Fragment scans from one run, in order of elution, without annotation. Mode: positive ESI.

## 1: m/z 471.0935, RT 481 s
++++, over 50%	229.044, 243.057
+++, 15 to 50%	189.020, 230.047
++, 4 to 15%	244.061, 471.094, 201.019, 187.005, 175.006, 213.017, 203.033, 131.026, 295.079, 159.013
+, up to 4%	173.027, 177.022, 214.022, 245.071, 190.022, 211.037, 188.009

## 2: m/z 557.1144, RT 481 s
++++, over 50%	313.085, 257.034, 245.037, 203.034
+++, 15 to 50%	500.078, 256.012, 284.001, 327.099, 229.046, 314.092, 258.038
++, 4 to 15%	204.038, 501.081, 555.118, 246.035, 175.006, 554.127, 189.020, 259.045, 331.159, 187.004, 202.995, 215.030, 255.058, 214.995, 439.126, 240.098, 243.018, 329.160, 243.133, 555.208, 489.073, 217.041, 211.035, 265.041, 111.018

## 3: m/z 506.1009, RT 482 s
++++, over 50%	506.102, 265.036
+++, 15 to 50%	266.106, 266.036
++, 4 to 15%	238.115, 159.087, 168.048, 264.052, 281.027, 268.122, 255.057, 259.049, 133.079, 177.015, 193.051, 145.073, 195.027, 436.111, 182.064, 189.020, 208.074, 229.045, 148.971, 201.127, 121.080, 248.100, 251.024
+, up to 4%	273.023, 187.111, 173.101, 119.066, 255.019, 257.035, 503.158, 379.148, 313.088

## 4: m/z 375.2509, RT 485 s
++++, over 50%	375.246
+++, 15 to 50%	285.225, 133.102, 267.209, 121.106, 229.086, 211.149, 286.227, 123.117, 145.097, 173.130, 287.144, 373.238, 147.118, 155.088, 79.051, 131.084, 117.068, 241.195
++, 4 to 15%	303.050, 203.178, 300.091, 159.116, 119.085, 160.035, 193.122, 203.113, 203.140, 268.210, 335.083, 105.069, 275.118, 141.061, 147.081, 156.112, 169.032

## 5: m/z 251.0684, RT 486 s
++++, over 50%	251.070
+++, 15 to 50%	195.067, 105.033
++, 4 to 15%	235.132, 234.125, 228.979, 120.041, 154.942, 180.084, 181.092, 210.131, 168.052, 195.103, 135.080, 172.951, 208.120, 113.063, 238.098, 175.115, 218.090, 163.038, 219.109, 149.024, 231.113, 209.002, 236.137, 144.087
+, up to 4%	222.084, 191.106, 192.957, 182.932, 233.859, 207.111

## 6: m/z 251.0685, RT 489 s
++++, over 50%	251.068
++, 4 to 15%	234.131, 180.083, 220.130, 125.097, 249.105, 177.057, 197.084, 215.077, 205.054, 195.118, 233.163, 155.077, 207.108, 118.924, 124.088, 221.091, 120.049, 121.030, 159.111, 193.043, 203.181, 204.073, 135.066, 208.109, 238.010
+, up to 4%	240.009, 237.009, 143.067, 182.100, 145.100, 193.110, 191.082, 236.081, 127.007, 217.076

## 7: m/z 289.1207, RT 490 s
++++, over 50%	248.095, 289.121, 219.091
+++, 15 to 50%	247.086, 232.101, 229.086, 249.096
++, 4 to 15%	231.092, 251.068, 275.073, 233.105, 273.061, 220.095, 246.101, 218.084
+, up to 4%	132.042, 257.058, 259.091, 143.060, 204.078, 267.069, 266.070, 165.070, 230.047, 175.039, 159.041, 260.112, 285.042, 211.069, 187.037, 250.095, 279.091

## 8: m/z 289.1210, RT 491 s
++++, over 50%	248.095, 289.119
+++, 15 to 50%	219.092, 229.087, 247.083, 251.067, 273.061, 232.104
++, 4 to 15%	231.091, 213.052, 249.099, 266.075, 230.088, 220.095, 233.105, 183.079, 275.068, 257.056, 250.104, 204.895, 244.058, 285.051, 170.884, 100.058, 273.178, 157.084, 204.081, 246.108, 218.084, 147.068, 170.043, 172.070, 267.030, 207.099, 260.119, 145.062

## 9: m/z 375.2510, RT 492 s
++++, over 50%	375.251, 121.028
++, 4 to 15%	215.118, 311.167
+, up to 4%	123.045, 105.070, 373.163, 120.998, 147.119, 157.082, 133.103, 185.032

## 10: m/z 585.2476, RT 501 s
++++, over 50%	189.055, 483.181
+++, 15 to 50%	281.118, 484.183, 159.045, 215.070, 203.070, 131.049, 220.114, 582.207, 526.149, 190.059
++, 4 to 15%	229.086, 256.058, 345.239, 284.053, 307.131, 267.100, 216.075, 285.064, 464.184, 282.122, 527.158, 485.187, 583.213, 105.033, 389.103, 274.068, 175.039, 187.039, 218.093, 217.085, 221.115, 363.087, 222.098, 441.129

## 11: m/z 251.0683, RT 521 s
++++, over 50%	251.071
+++, 15 to 50%	181.090, 225.023, 178.098, 216.022
++, 4 to 15%	200.954, 193.099, 195.065, 218.097, 220.122, 249.108, 214.127, 182.113, 105.031, 238.152, 183.102, 196.108, 105.016, 235.136, 232.129, 221.113

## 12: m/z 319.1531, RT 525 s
++++, over 50%	319.152, 145.069
++, 4 to 15%	161.097, 201.118, 146.070, 281.016, 109.074, 105.047, 159.084, 317.050
+, up to 4%	130.048, 95.060, 120.063, 269.078, 119.057, 219.125, 133.069, 227.059, 162.099, 143.054, 109.043, 169.049, 144.062, 259.063, 262.129, 219.104, 227.012, 317.192, 144.982, 121.073, 233.081, 195.022, 287.011, 139.080, 259.045, 287.972

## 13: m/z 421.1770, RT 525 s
++++, over 50%	409.094, 366.051
+++, 15 to 50%	183.000, 418.093, 154.974, 367.055, 410.096, 336.011
++, 4 to 15%	295.987, 351.031, 387.172, 400.092, 419.066, 308.023, 300.016, 189.013, 325.063, 419.191, 334.041, 145.070, 81.052, 368.063, 309.037, 324.013, 161.098, 306.052, 268.004, 419.097, 285.001, 369.046, 419.130, 131.018, 147.084
+, up to 4%	350.026, 403.155, 190.017

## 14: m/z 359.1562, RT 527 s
++++, over 50%	359.160, 161.096, 163.112, 145.034
+++, 15 to 50%	95.063, 183.038, 119.059, 227.132, 117.043, 81.052, 133.071, 169.064, 157.033, 129.043, 109.074, 107.057, 235.059, 249.073, 128.029, 143.051, 199.068, 270.065, 131.056, 259.111, 145.067, 301.023, 130.047, 197.088, 115.028, 198.057, 357.128, 181.022, 142.048, 167.049, 173.090, 162.091

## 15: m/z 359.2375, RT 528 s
++++, over 50%	161.134, 359.240, 159.118, 133.098, 183.082, 95.087
+++, 15 to 50%	199.115, 81.069, 119.084, 157.066, 149.133, 259.170, 235.111, 105.073, 175.144, 145.064, 341.175, 107.084, 195.094, 144.093, 185.020, 285.175, 272.102, 277.169, 123.011, 220.217, 215.176, 340.289, 349.181, 337.069, 299.053, 357.286, 253.116, 162.141, 184.093, 122.103

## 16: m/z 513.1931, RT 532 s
++++, over 50%	513.194
+++, 15 to 50%	411.125, 259.042
++, 4 to 15%	227.072, 245.081, 412.133, 510.325, 225.056, 260.048
+, up to 4%	511.333, 226.060, 282.085, 285.117, 251.072, 85.067, 175.041, 228.075, 329.141, 199.075, 217.088, 197.059, 169.123, 201.055, 511.185, 349.035, 180.064, 348.042, 129.090, 510.281, 305.087, 347.041, 351.122, 199.039, 203.069, 261.045, 281.084

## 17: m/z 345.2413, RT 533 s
++++, over 50%	243.174, 81.031, 343.227, 345.243
+++, 15 to 50%	125.058, 183.114, 244.179
++, 4 to 15%	147.116, 81.070, 261.187, 119.087, 203.179, 163.149, 99.042, 109.105, 135.121, 141.026, 107.081, 250.016, 343.173
+, up to 4%	105.071, 316.693, 123.083, 143.066, 121.086, 99.074, 329.140, 95.088, 133.103, 308.096, 96.087, 159.037, 237.128, 187.078, 149.095, 221.195

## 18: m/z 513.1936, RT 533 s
++++, over 50%	513.194
+++, 15 to 50%	411.125, 259.044, 227.070, 245.081
++, 4 to 15%	510.324, 412.126, 511.329, 285.115, 226.059, 169.123, 225.057, 261.043
+, up to 4%	85.066, 175.042, 281.081, 246.086, 260.050, 228.075, 201.056, 180.064, 197.056, 251.072, 351.122, 282.078, 413.123, 511.254, 181.067, 199.077, 231.048, 199.038, 215.070, 217.089, 259.107, 129.093, 147.045

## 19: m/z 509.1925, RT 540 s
++++, over 50%	509.192, 281.080
+++, 15 to 50%	507.180, 265.085, 251.071
++, 4 to 15%	267.097, 299.089, 282.085, 269.077, 229.085, 266.082, 271.091, 137.057, 248.147, 507.355, 266.156
+, up to 4%	189.060, 507.127, 221.192, 150.053, 268.102, 300.089, 250.195, 265.027, 399.120, 449.279, 277.224, 347.042, 218.102, 348.234, 350.174, 168.083, 396.145, 296.063, 448.733, 119.084

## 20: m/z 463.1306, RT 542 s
++++, over 50%	339.290, 183.042
+++, 15 to 50%	223.065, 225.043, 299.063, 207.031, 297.085, 340.293, 155.011, 281.051, 447.287
++, 4 to 15%	371.102, 201.052, 226.043, 98.985, 355.071, 127.015, 300.063, 167.057, 224.066, 266.999, 301.061, 461.230, 282.052, 345.213, 285.012, 191.004, 208.032, 209.013, 248.988, 149.046, 189.091, 372.100, 448.292, 227.037
+, up to 4%	83.084

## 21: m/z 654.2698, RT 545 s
++++, over 50%	654.269, 338.102, 310.108
+++, 15 to 50%	554.216, 339.106, 281.076
++, 4 to 15%	461.232, 570.213, 311.112, 267.055, 242.044, 280.061, 572.229, 265.087, 323.223, 336.085, 227.031, 571.217, 308.055, 229.084, 268.058, 189.052, 201.052, 552.211, 555.227, 322.072, 443.216, 459.211, 297.060, 340.109, 423.322, 536.205, 292.095, 251.070, 324.089, 157.102

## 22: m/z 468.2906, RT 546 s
++++, over 50%	252.175, 468.292
+++, 15 to 50%	196.112, 412.227, 183.042, 339.290, 181.088, 182.097, 253.177, 155.011
++, 4 to 15%	243.101, 413.235, 180.081, 340.296, 184.112, 368.353, 134.060, 311.294, 168.082, 229.087, 197.116, 308.178, 127.016, 263.163, 447.292, 189.055, 201.052, 81.072, 144.081, 356.164, 318.222, 130.066, 293.212
+, up to 4%	206.096, 98.984, 201.089

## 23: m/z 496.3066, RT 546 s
++++, over 50%	252.175, 496.306, 169.122
+++, 15 to 50%	253.178, 196.112, 85.064, 265.084, 181.089
++, 4 to 15%	251.164, 121.030, 197.115, 166.051, 161.138, 168.085, 189.053, 250.163, 206.156, 251.070, 182.093, 267.102, 194.093, 254.184, 241.085, 187.076, 183.103, 184.114, 235.136, 334.168
+, up to 4%	289.148, 236.142, 222.130, 180.083, 85.044, 163.149, 232.090, 107.086

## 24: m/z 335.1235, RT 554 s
++++, over 50%	335.125
++, 4 to 15%	319.095, 320.091, 315.298
+, up to 4%	306.122, 317.103, 171.082, 292.066, 175.112, 217.081, 127.036, 161.105, 300.114, 309.079, 320.141, 295.051, 131.046, 256.774, 291.101, 191.140, 242.214, 310.104, 201.172, 262.060, 241.243, 308.076, 123.117, 292.110, 333.165, 333.097, 159.043, 313.266, 293.072, 265.043, 307.095

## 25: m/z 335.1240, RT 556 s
++++, over 50%	335.121
+++, 15 to 50%	319.093, 305.082
++, 4 to 15%	229.089, 255.061, 149.070, 266.127, 157.101, 240.190, 246.092, 264.063, 293.177, 126.098, 187.009, 203.070, 131.049, 173.058, 210.080, 275.159, 314.237, 79.054, 181.035, 227.041, 263.030, 323.101, 134.060, 224.129, 229.045, 299.210, 323.672, 303.050, 308.088, 96.089, 169.124, 235.135, 285.042

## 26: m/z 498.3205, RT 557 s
++++, over 50%	498.321, 496.312, 166.050
+++, 15 to 50%	161.131, 259.099, 121.028, 253.180, 252.176, 291.153, 187.075, 232.098, 182.090, 197.114, 381.280, 289.141, 107.087, 123.044, 267.101, 336.181, 189.093
++, 4 to 15%	169.122, 290.150, 252.070, 235.133, 252.123, 313.153, 116.070, 266.065, 131.052, 335.258, 175.110, 234.118, 121.098, 320.189, 312.088, 181.086

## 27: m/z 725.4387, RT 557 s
++++, over 50%	403.189, 343.223
+++, 15 to 50%	721.512, 345.244, 722.517, 404.189, 335.121, 334.118, 189.055, 344.232
++, 4 to 15%	723.406, 227.068, 723.523, 243.169, 161.131, 485.203, 160.081, 251.070, 229.081, 500.224, 107.087, 250.164, 346.243, 220.109, 211.118, 345.150, 81.031, 396.259, 488.284, 135.117, 182.097, 210.089, 267.063, 349.140, 722.410, 326.114

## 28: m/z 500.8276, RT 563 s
++++, over 50%	498.393
+++, 15 to 50%	500.829
++, 4 to 15%	201.164
+, up to 4%	161.131, 95.086, 199.150, 121.101, 337.287, 145.100, 439.359, 213.163, 229.197, 185.133, 255.209, 171.117, 189.161, 187.145, 355.297, 215.180, 175.146, 241.195, 499.280, 173.131

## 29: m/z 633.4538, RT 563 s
++++, over 50%	633.456, 403.188
+++, 15 to 50%	334.116, 335.123, 404.191
++, 4 to 15%	336.134, 595.394, 189.053
+, up to 4%	243.100, 631.269, 232.103, 631.322, 313.142, 217.118, 362.099, 229.086, 405.193, 405.124, 161.135, 306.109, 95.084, 265.079, 121.025, 215.037, 340.124

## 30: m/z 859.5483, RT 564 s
++++, over 50%	403.190
+++, 15 to 50%	404.191, 334.118, 479.351, 476.276
++, 4 to 15%	335.127, 481.361, 483.252, 480.356
+, up to 4%	405.193, 381.205, 403.141, 856.467, 161.134, 177.128, 336.122, 319.095, 477.281, 265.092, 125.060, 166.052, 243.103, 256.094, 201.164, 477.330, 250.160, 382.210, 396.253, 123.080

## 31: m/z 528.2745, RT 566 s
++++, over 50%	134.059, 218.118
+++, 15 to 50%	369.131, 251.070, 303.228, 229.088
++, 4 to 15%	354.131, 337.204, 121.030, 219.118, 135.065, 267.105, 252.072, 370.135, 281.079, 269.074, 225.077, 311.168, 525.390, 181.087, 273.061, 245.119, 403.247, 304.234, 265.100, 388.279, 355.140, 123.041, 319.193, 396.234, 161.131, 284.060, 149.134, 444.219, 179.139, 525.277

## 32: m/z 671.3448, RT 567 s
++++, over 50%	671.344
+++, 15 to 50%	276.100, 509.202, 256.095
++, 4 to 15%	228.135, 425.146, 277.107, 493.211, 510.207, 345.235, 265.086, 346.244, 81.031, 281.080
+, up to 4%	426.146, 188.033, 125.058, 229.087, 349.150, 481.078, 229.140, 246.144, 326.132, 337.207, 354.133, 441.141, 267.066, 669.281, 429.209, 358.159, 669.338, 295.128, 494.213, 339.217, 199.114, 355.139

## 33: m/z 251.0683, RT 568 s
++++, over 50%	251.070
+++, 15 to 50%	196.114, 181.089, 168.081, 180.081, 184.110
++, 4 to 15%	194.098, 221.115, 182.094, 249.185, 105.070, 123.118, 177.126, 232.169, 222.123, 113.061, 169.100, 232.074, 136.121, 195.063, 105.037, 234.138, 166.066, 209.132, 155.083, 167.070, 156.992, 122.101, 165.054, 193.093, 86.084, 181.123
+, up to 4%	205.088, 220.110, 233.190, 115.025

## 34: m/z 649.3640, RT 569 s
++++, over 50%	254.118
+++, 15 to 50%	105.033, 255.121
++, 4 to 15%	647.261, 403.187, 649.367
+, up to 4%	161.132, 166.048, 106.037, 396.258, 404.191

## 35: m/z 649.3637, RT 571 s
++++, over 50%	254.118
+++, 15 to 50%	105.033, 255.121
++, 4 to 15%	396.253
+, up to 4%	649.365

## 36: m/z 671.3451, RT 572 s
++++, over 50%	671.347
+++, 15 to 50%	276.100, 427.225
++, 4 to 15%	509.205, 425.146, 256.094, 493.208, 668.289, 228.135, 428.231, 510.207, 669.283, 277.107, 426.152, 345.238
+, up to 4%	494.216, 265.081, 346.243, 603.284, 188.032, 257.097, 354.139, 173.047, 292.135, 349.145, 243.172, 294.116, 81.031, 441.141, 266.092, 229.084, 396.257, 143.010, 290.078, 125.059, 313.269

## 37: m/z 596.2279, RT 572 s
++++, over 50%	540.165, 596.230, 286.071, 528.168
+++, 15 to 50%	298.073, 270.076, 258.076, 541.166, 529.170, 299.080, 189.054, 287.075
++, 4 to 15%	255.101, 229.087, 326.140, 312.086, 187.040, 255.063, 259.082, 242.080, 324.086, 241.085, 230.086, 271.077, 159.048, 201.052, 238.049, 268.060, 257.069, 284.054, 228.061, 356.148, 340.115, 354.133, 542.169, 282.074

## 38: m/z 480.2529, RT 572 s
++++, over 50%	251.069, 252.176
+++, 15 to 50%	424.191, 253.178, 213.058, 181.085, 480.255, 252.075
++, 4 to 15%	196.113, 353.300, 198.127, 269.079, 189.052, 184.115, 194.044, 175.040, 217.088, 142.063, 197.119, 354.317, 254.180, 191.071, 245.081, 168.082, 183.044, 203.067, 147.119, 201.055, 353.115, 281.078, 478.243, 273.065, 477.353, 182.093, 229.089, 234.122

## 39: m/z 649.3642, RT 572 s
++++, over 50%	254.118
+++, 15 to 50%	105.033, 255.122
++, 4 to 15%	396.254
+, up to 4%	649.363, 166.050

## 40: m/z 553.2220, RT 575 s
++++, over 50%	311.127
+++, 15 to 50%	312.132
++, 4 to 15%	338.104, 553.222, 497.161, 310.109, 269.084, 189.056, 311.078, 313.136, 241.085, 363.271, 253.085, 325.282
+, up to 4%	243.101, 257.082, 213.089, 255.063, 339.118, 284.136, 364.270, 187.037, 281.079, 283.137, 123.041, 499.171, 297.098, 245.081, 299.130, 253.052, 161.133, 196.113, 498.160, 244.105, 267.066, 185.095

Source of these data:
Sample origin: Citrus sinensis
Acquired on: maXis 4G
Study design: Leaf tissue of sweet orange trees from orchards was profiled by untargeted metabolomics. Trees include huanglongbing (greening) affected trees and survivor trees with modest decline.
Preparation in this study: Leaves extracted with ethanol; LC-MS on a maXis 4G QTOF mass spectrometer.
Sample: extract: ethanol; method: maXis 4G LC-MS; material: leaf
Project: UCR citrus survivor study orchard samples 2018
